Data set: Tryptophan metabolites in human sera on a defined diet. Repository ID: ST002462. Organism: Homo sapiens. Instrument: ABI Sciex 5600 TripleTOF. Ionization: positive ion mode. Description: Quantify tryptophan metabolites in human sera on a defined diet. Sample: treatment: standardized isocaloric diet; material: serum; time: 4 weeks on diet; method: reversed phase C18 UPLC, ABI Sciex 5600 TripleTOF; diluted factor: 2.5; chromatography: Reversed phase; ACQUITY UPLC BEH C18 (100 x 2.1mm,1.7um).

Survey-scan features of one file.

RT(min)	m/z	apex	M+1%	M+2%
2.03	231.097	2.4e2	-	-
2.03	146.073	2.1e2	-	-
2.03	176.944	1.5e2	-	-
2.03	218.126	1.3e2	-	-
2.03	113.043	1.1e2	-	-
2.03	120.056	1.0e2	-	-
2.03	125.110	7.9e1	-	-
2.03	121.111	7.3e1	-	-
2.03	97.109	5.6e1	-	-
2.03	135.129	4.9e1	-	-
2.03	84.088	4.3e1	-	-
2.03	92.907	4.2e1	-	-
2.07	136.086	3.3e2	-	-
2.07	94.072	2.8e2	-	-
2.07	104.079	5.6e1	-	-
2.07	109.073	4.6e1	-	-
2.07	134.084	4.0e1	-	-
2.11	61.043	3.8e2	-	-
2.11	124.050	1.2e2	-	-
2.11	174.073	9.8e1	-	-
2.11	146.041	9.2e1	-	-
2.11	90.910	6.3e1	-	-
2.11	191.126	6.1e1	-	-
2.15	155.017	2.7e2	-	-
2.15	173.095	2.3e2	-	-
2.15	171.099	1.1e2	-	-
2.15	367.340	1.1e2	-	-
2.15	150.033	8.6e1	-	-
2.19	290.166	1.5e2	-	-
2.23	119.718	6.4e2	-	-
2.23	165.584	5.0e2	-	-
2.23	148.090	3.3e2	-	-
2.23	77.044	3.2e2	-	-
2.23	79.060	3.1e2	-	-
2.23	91.061	2.9e2	-	-
2.23	93.077	2.4e2	-	-
2.23	118.075	1.6e2	-	-
2.23	105.078	1.3e2	-	-
2.23	250.066	8.2e1	-	-
2.23	327.118	6.8e1	-	-
